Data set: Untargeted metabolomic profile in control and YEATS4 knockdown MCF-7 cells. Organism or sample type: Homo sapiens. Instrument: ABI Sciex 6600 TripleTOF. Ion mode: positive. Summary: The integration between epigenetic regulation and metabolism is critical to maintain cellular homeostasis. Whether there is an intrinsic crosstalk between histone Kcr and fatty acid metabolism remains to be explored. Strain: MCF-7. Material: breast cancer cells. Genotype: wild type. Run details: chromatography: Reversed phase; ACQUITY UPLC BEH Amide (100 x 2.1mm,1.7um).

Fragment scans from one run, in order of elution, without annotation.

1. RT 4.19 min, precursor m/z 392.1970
1) 57.0702 | 19
2) 70.0678 | 19
3) 79.9319 | 19
4) 86.0963 | 38
5) 114.8676 | 19
6) 116.0727 | 75
7) 120.0828 | 56
8) 122.0745 | 75
9) 132.1046 | 19
10) 135.0265 | 19
11) 136.0786 | 75
12) 144.0547 | 75
13) 149.0325 | 56
14) 150.0396 | 19
15) 164.0894 | 100
16) 202.9554 | 38
17) 218.9514 | 38
18) 279.0833 | 38

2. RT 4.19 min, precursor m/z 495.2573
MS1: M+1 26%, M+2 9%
1) 104.0549 | 10
2) 120.0889 | 5
3) 121.0983 | 5
4) 132.1078 | 5
5) 165.0576 | 5
6) 175.1245 | 10
7) 190.1076 | 10
8) 206.0363 | 5
9) 226.1106 | 5
10) 244.1841 | 5
11) 270.0598 | 5
12) 304.1006 | 10
13) 305.1700 | 14
14) 309.0935 | 5
15) 312.0705 | 5
16) 321.1426 | 10
17) 323.3096 | 10
18) 495.2621 | 100

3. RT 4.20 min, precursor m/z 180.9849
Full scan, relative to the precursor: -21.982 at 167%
1) 54.9885 | 6
2) 71.9544 | 3
3) 98.9790 | 100

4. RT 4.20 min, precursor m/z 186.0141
1) 54.9874 | 4
2) 68.0509 | 5
3) 71.9520 | 4
4) 84.0469 | 5
5) 84.9966 | 5
6) 98.9804 | 100
7) 113.0030 | 6

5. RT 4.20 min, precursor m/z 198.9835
1) 54.9833 | 5
2) 56.9694 | 5
3) 57.9356 | 14
4) 58.0672 | 5
5) 72.9604 | 5
6) 74.0992 | 5
7) 85.9437 | 9
8) 98.9776 | 100
9) 99.9826 | 9
10) 113.9866 | 9
11) 116.9221 | 5
12) 119.0455 | 5
13) 126.9736 | 19
14) 130.9522 | 5
15) 135.8737 | 5
16) 139.9618 | 5
17) 144.9687 | 5
18) 162.8873 | 5

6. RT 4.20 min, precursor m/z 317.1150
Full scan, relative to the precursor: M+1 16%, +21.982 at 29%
1) 84.1088 | 13
2) 85.9972 | 13
3) 98.9776 | 100
4) 109.9950 | 13
5) 112.9910 | 13
6) 113.9896 | 63
7) 119.0700 | 13
8) 124.0138 | 13
9) 138.0629 | 13
10) 140.0083 | 13
11) 142.0210 | 25
12) 147.0865 | 25
13) 154.9351 | 38
14) 155.9531 | 13
15) 158.0150 | 51
16) 170.0547 | 13
17) 186.0160 | 79
18) 256.9726 | 63

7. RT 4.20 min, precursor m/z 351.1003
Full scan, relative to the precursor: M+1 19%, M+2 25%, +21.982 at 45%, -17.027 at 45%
1) 63.8986 | 17
2) 75.9483 | 17
3) 98.9804 | 35
4) 113.9866 | 69
5) 115.8971 | 17
6) 116.0106 | 17
7) 120.0843 | 35
8) 122.0745 | 17
9) 142.0227 | 17
10) 144.9823 | 17
11) 158.0168 | 52
12) 171.9365 | 17
13) 176.0295 | 17
14) 186.0141 | 87
15) 204.0420 | 69
16) 231.0784 | 35
17) 252.0223 | 35
18) 256.9749 | 100

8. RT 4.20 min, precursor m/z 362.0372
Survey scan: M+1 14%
1) 56.9630 | 50
2) 90.9512 | 50
3) 98.9790 | 100
4) 158.0133 | 25
5) 161.1610 | 25
6) 170.0492 | 25
7) 171.0586 | 25
8) 172.9497 | 25
9) 179.8802 | 25
10) 214.9708 | 50
11) 230.0754 | 50
12) 231.0827 | 50
13) 242.0038 | 50
14) 260.9734 | 100
15) 269.9651 | 50
16) 270.9844 | 100
17) 301.1521 | 75
18) 302.1602 | 50

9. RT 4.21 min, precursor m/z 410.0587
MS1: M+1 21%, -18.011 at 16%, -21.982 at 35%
1) 56.9662 | 7
2) 86.0976 | 7
3) 120.0859 | 4
4) 172.0121 | 4
5) 172.9478 | 4
6) 174.0456 | 4
7) 189.0336 | 4
8) 204.0360 | 11
9) 214.9666 | 11
10) 230.0797 | 15
11) 238.0022 | 7
12) 252.0603 | 15
13) 270.9728 | 7
14) 283.0274 | 7
15) 328.0498 | 100
16) 346.0575 | 7
17) 369.1060 | 11
18) 410.0597 | 7

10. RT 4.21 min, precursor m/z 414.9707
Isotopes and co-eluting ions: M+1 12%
1) 119.1114 | 13
2) 157.0942 | 13
3) 158.0539 | 13
4) 159.0006 | 13
5) 169.1323 | 26
6) 173.0735 | 13
7) 176.0724 | 13
8) 181.9633 | 13
9) 185.0990 | 26
10) 256.9771 | 100
11) 270.0621 | 39
12) 274.9922 | 26
13) 283.0392 | 26
14) 312.0630 | 26
15) 314.0722 | 26
16) 328.0498 | 52
17) 355.0537 | 39
18) 357.1143 | 39

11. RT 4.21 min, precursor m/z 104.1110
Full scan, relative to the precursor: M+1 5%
1) 44.0514 | 34
2) 45.0362 | 28
3) 58.0671 | 72
4) 59.0760 | 6
5) 60.0827 | 100
6) 104.1107 | 10

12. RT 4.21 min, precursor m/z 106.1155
1) 44.0504 | 11
2) 45.0588 | 9
3) 47.0366 | 4
4) 58.0661 | 100
5) 59.0695 | 7
6) 60.0827 | 89
7) 61.0868 | 8
8) 104.1107 | 20
9) 106.1135 | 7

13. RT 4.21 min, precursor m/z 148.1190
1) 44.0514 | 14
2) 45.0334 | 100
3) 56.0555 | 9
4) 57.0319 | 5
5) 58.0671 | 24
6) 59.0728 | 9
7) 60.0816 | 94
8) 60.9661 | 9
9) 62.9773 | 5
10) 74.0072 | 5
11) 74.9837 | 5
12) 76.0462 | 5
13) 77.0446 | 5
14) 86.0974 | 9
15) 89.0419 | 19
16) 104.1078 | 14
17) 106.9679 | 9
18) 148.1193 | 42

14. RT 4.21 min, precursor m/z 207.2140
1) 60.0816 | 5
2) 104.1093 | 100

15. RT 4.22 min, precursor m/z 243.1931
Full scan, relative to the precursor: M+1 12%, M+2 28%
1) 60.0816 | 4
2) 104.1107 | 100

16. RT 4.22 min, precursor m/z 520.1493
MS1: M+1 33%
1) 60.0837 | 4
2) 94.0980 | 4
3) 104.1093 | 100
4) 133.0964 | 4
5) 164.1144 | 4
6) 177.1142 | 4
7) 355.0691 | 4
8) 389.0594 | 6
9) 399.1336 | 6
10) 400.1281 | 4
11) 448.1159 | 4
12) 520.1461 | 9

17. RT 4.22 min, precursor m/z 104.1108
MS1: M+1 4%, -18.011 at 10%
1) 44.0514 | 36
2) 45.0372 | 32
3) 58.0682 | 81
4) 59.0760 | 6
5) 60.0837 | 100
6) 104.1121 | 10

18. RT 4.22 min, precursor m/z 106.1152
1) 44.0495 | 8
2) 45.0579 | 4
3) 47.0395 | 6
4) 58.0661 | 72
5) 59.0738 | 6
6) 60.0827 | 100
7) 104.1093 | 23

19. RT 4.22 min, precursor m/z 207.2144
1) 60.0805 | 4
2) 104.1107 | 100

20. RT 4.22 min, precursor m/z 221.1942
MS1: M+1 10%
1) 60.0827 | 4
2) 104.1107 | 100

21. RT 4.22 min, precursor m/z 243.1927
1) 60.0816 | 4
2) 104.1107 | 100

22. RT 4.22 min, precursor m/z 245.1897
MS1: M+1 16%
1) 60.0827 | 5
2) 104.1093 | 100

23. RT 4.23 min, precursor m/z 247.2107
1) 104.1093 | 100
2) 106.1164 | 4

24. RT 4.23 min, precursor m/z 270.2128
1) 104.1093 | 100

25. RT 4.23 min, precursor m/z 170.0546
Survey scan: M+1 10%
1) 40.9722 | 50
2) 44.0495 | 25
3) 53.9585 | 25
4) 55.9808 | 25
5) 56.9672 | 100
6) 71.9639 | 25
7) 76.9657 | 25
8) 81.0034 | 25
9) 81.9968 | 25
10) 87.9157 | 25
11) 92.0535 | 25
12) 93.0567 | 75
13) 102.1129 | 25
14) 108.0141 | 25
15) 122.0295 | 25
16) 124.0826 | 25
17) 125.0378 | 25
18) 140.0083 | 25

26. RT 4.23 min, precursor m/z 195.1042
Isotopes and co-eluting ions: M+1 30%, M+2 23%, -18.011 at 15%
1) 44.0495 | 33
2) 50.9540 | 33
3) 55.9892 | 33
4) 56.9683 | 33
5) 82.0159 | 33
6) 86.0962 | 100
7) 86.9420 | 33
8) 92.9944 | 33
9) 95.0384 | 33
10) 105.0262 | 33
11) 108.0696 | 33
12) 123.0297 | 33
13) 124.0607 | 33
14) 127.1161 | 29
15) 128.8730 | 29
16) 131.9205 | 29
17) 137.1709 | 33
18) 179.9121 | 33

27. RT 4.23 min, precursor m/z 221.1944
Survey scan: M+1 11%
1) 60.0827 | 4
2) 104.1108 | 100

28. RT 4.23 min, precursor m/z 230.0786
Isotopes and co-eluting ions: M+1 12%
1) 56.9651 | 5
2) 60.0816 | 4
3) 98.9776 | 49
4) 104.1108 | 100

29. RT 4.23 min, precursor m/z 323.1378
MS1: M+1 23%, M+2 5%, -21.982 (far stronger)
1) 54.9864 | 6
2) 56.9715 | 6
3) 71.9531 | 6
4) 86.0962 | 17
5) 94.0000 | 6
6) 98.9776 | 100
7) 104.1065 | 6
8) 120.0812 | 11
9) 132.1110 | 6
10) 144.1188 | 6
11) 162.0632 | 6
12) 163.0289 | 6
13) 170.0638 | 11
14) 171.0733 | 11
15) 171.9936 | 6
16) 174.0269 | 6
17) 240.9947 | 29
18) 259.0063 | 11

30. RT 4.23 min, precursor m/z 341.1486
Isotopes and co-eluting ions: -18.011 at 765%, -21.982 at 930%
1) 86.0975 | 67
2) 98.9734 | 33
3) 104.1079 | 33
4) 115.8895 | 33
5) 118.0905 | 33
6) 181.0714 | 33
7) 202.9373 | 33
8) 210.0192 | 33
9) 214.9624 | 100
10) 221.7970 | 33
11) 223.9581 | 33
12) 229.2426 | 33
13) 235.9964 | 33
14) 240.0510 | 33
15) 258.9769 | 33
16) 260.1679 | 33
17) 264.0837 | 100
18) 323.1453 | 67

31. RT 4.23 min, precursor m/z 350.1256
1) 86.1040 | 11
2) 98.9762 | 45
3) 144.8553 | 11
4) 146.0367 | 11
5) 153.0237 | 11
6) 154.9193 | 11
7) 170.0546 | 34
8) 173.0827 | 11
9) 178.0470 | 11
10) 184.0355 | 11
11) 188.0610 | 11
12) 193.8344 | 11
13) 196.0575 | 11
14) 203.1035 | 11
15) 205.0167 | 11
16) 213.0545 | 11
17) 219.0117 | 11
18) 230.0732 | 100

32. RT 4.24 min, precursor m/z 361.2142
1) 56.9662 | 7
2) 83.9786 | 3
3) 86.0988 | 5
4) 98.9776 | 65
5) 116.0060 | 5
6) 124.0451 | 4
7) 140.0415 | 9
8) 153.0237 | 22
9) 170.0528 | 100
10) 171.0383 | 3
11) 188.0629 | 12
12) 213.0463 | 6
13) 230.0775 | 66
14) 248.0843 | 5
15) 284.1277 | 8
16) 301.1569 | 93
17) 319.1559 | 7
18) 320.1308 | 15

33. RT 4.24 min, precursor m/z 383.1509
1) 56.9651 | 5
2) 63.0220 | 5
3) 86.0962 | 21
4) 98.9803 | 11
5) 153.0237 | 11
6) 170.0528 | 39
7) 187.0582 | 11
8) 188.0687 | 16
9) 230.0796 | 26
10) 252.0624 | 21
11) 254.0611 | 16
12) 270.0620 | 37
13) 284.1396 | 11
14) 301.1520 | 100
15) 319.1735 | 11
16) 323.1427 | 63
17) 329.6552 | 11
18) 383.1474 | 34

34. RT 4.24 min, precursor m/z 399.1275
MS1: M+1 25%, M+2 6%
1) 55.9871 | 3
2) 85.8760 | 3
3) 94.8973 | 3
4) 98.9776 | 6
5) 102.0348 | 3
6) 111.0454 | 3
7) 154.9070 | 3
8) 156.9427 | 3
9) 172.9459 | 3
10) 198.9629 | 3
11) 208.0462 | 3
12) 268.0265 | 6
13) 286.0355 | 51
14) 301.1422 | 6
15) 304.0539 | 6
16) 313.1438 | 9
17) 358.1347 | 6
18) 399.1283 | 100

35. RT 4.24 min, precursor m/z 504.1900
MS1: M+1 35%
1) 43.0138 | 33
2) 156.2006 | 33
3) 209.9357 | 33
4) 222.1865 | 33
5) 242.0956 | 33
6) 250.1605 | 33
7) 252.0423 | 33
8) 266.2624 | 33
9) 268.0242 | 33
10) 286.0379 | 67
11) 313.1413 | 67
12) 315.1839 | 33
13) 330.1045 | 33
14) 373.1887 | 67
15) 384.1439 | 67
16) 391.1026 | 67
17) 399.1367 | 100
18) 463.0422 | 67

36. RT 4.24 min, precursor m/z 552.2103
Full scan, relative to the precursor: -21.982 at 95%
1) 60.0816 | 4
2) 70.9991 | 4
3) 78.9323 | 4
4) 128.9192 | 4
5) 157.1928 | 4
6) 169.0024 | 4
7) 226.9439 | 4
8) 240.9336 | 4
9) 249.7295 | 4
10) 272.0727 | 4
11) 322.3146 | 4
12) 342.3861 | 4
13) 371.1418 | 4
14) 399.1339 | 8
15) 470.1854 | 13
16) 487.1915 | 13
17) 504.1778 | 21
18) 552.2166 | 100

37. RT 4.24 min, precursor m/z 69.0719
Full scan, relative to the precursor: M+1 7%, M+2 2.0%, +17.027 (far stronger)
1) 40.0082 | 50
2) 41.0406 | 100
3) 48.0327 | 43
4) 49.9151 | 43
5) 53.0487 | 43
6) 54.0101 | 43
7) 54.1413 | 43
8) 54.5392 | 43
9) 55.4291 | 43
10) 55.6197 | 43
11) 57.4807 | 43
12) 58.0993 | 43
13) 58.5049 | 43
14) 58.6222 | 43
15) 59.4374 | 43
16) 59.8607 | 43
17) 60.0947 | 50
18) 60.6965 | 43

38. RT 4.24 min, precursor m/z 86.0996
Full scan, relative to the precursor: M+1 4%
1) 41.0397 | 46
2) 42.0342 | 65
3) 43.0433 | 7
4) 44.0505 | 91
5) 56.0503 | 100
6) 57.0585 | 62
7) 58.0682 | 4
8) 70.0666 | 28

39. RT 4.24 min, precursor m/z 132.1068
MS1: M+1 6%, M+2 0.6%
1) 41.0397 | 59
2) 43.0553 | 4
3) 44.0505 | 100
4) 45.0353 | 4
5) 56.0503 | 8
6) 57.0585 | 14
7) 58.0661 | 4
8) 69.0714 | 72
9) 86.0988 | 71

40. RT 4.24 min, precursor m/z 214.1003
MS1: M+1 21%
1) 41.0397 | 3
2) 44.0505 | 12
3) 56.0524 | 8
4) 57.0596 | 19
5) 58.0693 | 4
6) 69.0726 | 62
7) 83.0001 | 13
8) 86.0975 | 100
9) 101.0125 | 4
10) 111.0054 | 4

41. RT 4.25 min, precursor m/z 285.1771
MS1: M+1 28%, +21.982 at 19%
1) 40.0135 | 23
2) 57.0341 | 11
3) 69.0761 | 11
4) 82.9976 | 11
5) 86.0975 | 98
6) 98.9678 | 11
7) 108.0696 | 23
8) 109.1417 | 11
9) 124.0654 | 23
10) 125.0928 | 23
11) 152.0621 | 34
12) 153.0654 | 34
13) 154.0756 | 100
14) 170.0583 | 34
15) 179.0592 | 23
16) 186.0869 | 23
17) 198.1035 | 34
18) 239.1764 | 23

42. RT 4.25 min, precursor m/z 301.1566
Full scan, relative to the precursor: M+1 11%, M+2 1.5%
1) 56.9651 | 12
2) 72.9616 | 6
3) 83.9773 | 5
4) 86.0975 | 15
5) 108.0141 | 5
6) 124.0466 | 7
7) 132.1013 | 4
8) 140.0415 | 11
9) 153.0255 | 20
10) 170.0546 | 100
11) 188.0648 | 11
12) 256.0316 | 3

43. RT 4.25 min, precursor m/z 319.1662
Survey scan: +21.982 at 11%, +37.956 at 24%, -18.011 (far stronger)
1) 56.9662 | 12
2) 72.9604 | 8
3) 82.9835 | 8
4) 86.0975 | 12
5) 94.0013 | 8
6) 98.9790 | 8
7) 108.0112 | 8
8) 124.0466 | 8
9) 129.0118 | 8
10) 140.0449 | 16
11) 142.0561 | 8
12) 153.0307 | 16
13) 155.0243 | 8
14) 168.0137 | 8
15) 170.0528 | 100
16) 188.0629 | 21
17) 221.0233 | 12
18) 301.1520 | 16

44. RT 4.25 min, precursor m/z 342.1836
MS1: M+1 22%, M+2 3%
1) 56.9651 | 10
2) 72.9604 | 4
3) 83.9773 | 6
4) 140.0382 | 5
5) 153.0289 | 13
6) 170.0546 | 100
7) 188.0667 | 11
8) 283.1407 | 4
9) 284.1277 | 6
10) 301.1520 | 52
11) 319.1685 | 5

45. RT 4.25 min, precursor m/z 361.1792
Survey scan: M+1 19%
1) 56.9651 | 5
2) 83.9773 | 8
3) 98.9762 | 38
4) 124.0498 | 4
5) 140.0465 | 4
6) 153.0255 | 19
7) 170.0564 | 100
8) 188.0667 | 10
9) 230.0817 | 43
10) 283.1478 | 6
11) 284.1253 | 8
12) 301.1593 | 75
13) 319.1685 | 10
14) 320.1359 | 14

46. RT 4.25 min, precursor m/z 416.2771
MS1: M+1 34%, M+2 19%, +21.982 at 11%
1) 86.1014 | 4
2) 98.9776 | 5
3) 154.0791 | 4
4) 170.0546 | 9
5) 171.1045 | 4
6) 188.0667 | 4
7) 230.0796 | 6
8) 239.1656 | 5
9) 267.1644 | 13
10) 285.1781 | 100
11) 301.1544 | 10
12) 303.1821 | 7

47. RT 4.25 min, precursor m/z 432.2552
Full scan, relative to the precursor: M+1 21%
1) 86.0975 | 6
2) 132.1094 | 6
3) 170.0528 | 17
4) 283.1454 | 4
5) 285.1781 | 14
6) 301.1544 | 100
7) 303.1870 | 4
8) 312.0703 | 4
9) 319.1660 | 14
10) 329.1247 | 4

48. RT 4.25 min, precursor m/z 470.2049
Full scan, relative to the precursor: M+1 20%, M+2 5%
1) 88.1240 | 1
2) 142.8797 | 1
3) 170.0546 | 1
4) 187.9839 | 1
5) 223.0546 | 1
6) 258.0798 | 1
7) 284.1301 | 1
8) 301.1544 | 3
9) 337.1224 | 1
10) 339.1200 | 1
11) 354.1141 | 1
12) 357.1168 | 4
13) 384.0998 | 1
14) 389.1124 | 1
15) 404.6504 | 1
16) 405.1396 | 1
17) 413.6646 | 1
18) 470.2036 | 100

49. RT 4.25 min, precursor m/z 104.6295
1) 43.0433 | 5
2) 44.0505 | 56
3) 45.0353 | 63
4) 46.0377 | 33
5) 58.0682 | 50
6) 59.0706 | 76
7) 60.0827 | 89
8) 61.0869 | 100

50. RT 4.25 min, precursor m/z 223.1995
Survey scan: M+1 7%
1) 58.0682 | 4
2) 59.0695 | 4
3) 60.0816 | 25
4) 61.0869 | 6
5) 98.9775 | 21
6) 99.9811 | 8
7) 104.1093 | 100
8) 105.1112 | 68
9) 106.1150 | 60
10) 149.0290 | 6

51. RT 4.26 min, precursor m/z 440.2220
1) 42.9097 | 4
2) 104.1093 | 16
3) 105.1126 | 8
4) 106.1193 | 8
5) 140.0764 | 12
6) 197.1630 | 4
7) 215.7997 | 4
8) 219.0033 | 4
9) 230.0838 | 4
10) 248.0289 | 4
11) 256.9656 | 8
12) 258.0481 | 4
13) 259.7418 | 4
14) 286.0402 | 12
15) 309.1451 | 8
16) 358.0628 | 8
17) 399.1282 | 100
18) 417.1504 | 8

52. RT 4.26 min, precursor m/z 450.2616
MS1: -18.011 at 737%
1) 86.1040 | 37
2) 102.1356 | 19
3) 140.0781 | 19
4) 176.0834 | 19
5) 188.0667 | 19
6) 189.0721 | 19
7) 239.9704 | 19
8) 258.0707 | 37
9) 259.0492 | 19
10) 273.1098 | 19
11) 274.1327 | 19
12) 275.1015 | 19
13) 285.1852 | 19
14) 286.0473 | 37
15) 301.1568 | 19
16) 319.1659 | 100
17) 328.0445 | 19
18) 399.1254 | 56

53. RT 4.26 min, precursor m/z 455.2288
1) 59.0393 | 19
2) 72.0807 | 19
3) 104.1151 | 19
4) 111.9432 | 19
5) 132.0948 | 19
6) 140.0714 | 56
7) 164.0263 | 19
8) 164.1829 | 19
9) 176.9872 | 19
10) 179.2115 | 19
11) 204.0358 | 19
12) 220.9355 | 19
13) 222.0293 | 19
14) 227.2637 | 19
15) 229.9282 | 19
16) 280.1336 | 37
17) 324.1312 | 37
18) 455.2277 | 100

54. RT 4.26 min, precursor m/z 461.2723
1) 47.9130 | 13
2) 59.0145 | 13
3) 86.1001 | 39
4) 111.0972 | 13
5) 140.0033 | 13
6) 149.0753 | 13
7) 158.0927 | 13
8) 175.1280 | 26
9) 191.0115 | 13
10) 219.8735 | 13
11) 242.1195 | 26
12) 313.1338 | 26
13) 357.1194 | 26
14) 395.1680 | 26
15) 399.1310 | 26
16) 425.1855 | 26
17) 443.1943 | 52
18) 461.2716 | 100

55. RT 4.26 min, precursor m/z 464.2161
1) 86.0936 | 33
2) 104.1093 | 33
3) 116.9281 | 33
4) 139.8204 | 33
5) 140.0615 | 33
6) 149.0702 | 33
7) 161.0770 | 33
8) 190.0183 | 33
9) 242.0867 | 33
10) 258.0685 | 33
11) 285.1685 | 33
12) 295.9940 | 33
13) 326.9407 | 33
14) 331.1444 | 33
15) 342.0298 | 33
16) 343.0338 | 67
17) 461.2656 | 67
18) 464.2223 | 100

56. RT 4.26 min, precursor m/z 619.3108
1) 64.9272 | 20
2) 93.0120 | 20
3) 133.8320 | 20
4) 181.0619 | 20
5) 280.7667 | 20
6) 286.0854 | 20
7) 328.6837 | 20
8) 357.0769 | 20
9) 375.0697 | 20
10) 419.8903 | 20
11) 427.1061 | 20
12) 428.1233 | 20
13) 464.2223 | 40
14) 464.7008 | 20
15) 470.0969 | 40
16) 488.0603 | 20
17) 488.2031 | 100
18) 559.2168 | 60

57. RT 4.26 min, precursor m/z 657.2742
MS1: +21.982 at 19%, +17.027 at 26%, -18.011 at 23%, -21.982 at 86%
1) 122.0589 | 33
2) 140.0764 | 33
3) 164.0461 | 33
4) 176.0834 | 33
5) 198.9946 | 33
6) 278.1237 | 33
7) 292.1549 | 33
8) 296.2722 | 33
9) 389.1428 | 33
10) 398.3845 | 33
11) 488.2155 | 67
12) 521.7502 | 33
13) 526.1284 | 33
14) 555.6366 | 33
15) 557.6459 | 33
16) 561.6888 | 33
17) 591.7507 | 100
18) 639.2366 | 67

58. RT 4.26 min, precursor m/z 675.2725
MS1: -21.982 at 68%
1) 64.0380 | 16
2) 97.0132 | 16
3) 97.8830 | 16
4) 107.8856 | 33
5) 131.9753 | 16
6) 132.8275 | 16
7) 140.0681 | 16
8) 162.1007 | 16
9) 171.9272 | 16
10) 176.0704 | 33
11) 177.8858 | 16
12) 181.9347 | 16
13) 182.2192 | 16
14) 229.2468 | 16
15) 240.2927 | 16
16) 544.2008 | 100
17) 657.2846 | 33
18) 675.2698 | 33

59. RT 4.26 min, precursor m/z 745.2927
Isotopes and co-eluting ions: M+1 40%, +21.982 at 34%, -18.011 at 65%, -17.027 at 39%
1) 61.0298 | 15
2) 140.0598 | 15
3) 157.0571 | 15
4) 173.1178 | 15
5) 176.0760 | 15
6) 181.1470 | 15
7) 182.0068 | 15
8) 193.1970 | 15
9) 207.9550 | 15
10) 236.2037 | 15
11) 237.9738 | 15
12) 286.9703 | 15
13) 333.8172 | 15
14) 334.3129 | 15
15) 374.6534 | 15
16) 580.2113 | 31
17) 614.1914 | 100
18) 745.2850 | 31

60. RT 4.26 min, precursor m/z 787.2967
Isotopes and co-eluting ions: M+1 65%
1) 55.9188 | 15
2) 136.9356 | 15
3) 155.0610 | 15
4) 176.0704 | 15
5) 249.2699 | 15
6) 301.7058 | 15
7) 306.0887 | 15
8) 371.4233 | 15
9) 373.9981 | 15
10) 374.1448 | 15
11) 391.3805 | 15
12) 401.2649 | 15
13) 404.0257 | 15
14) 410.8936 | 15
15) 429.6862 | 15
16) 430.8640 | 15
17) 656.1790 | 44
18) 727.2822 | 100
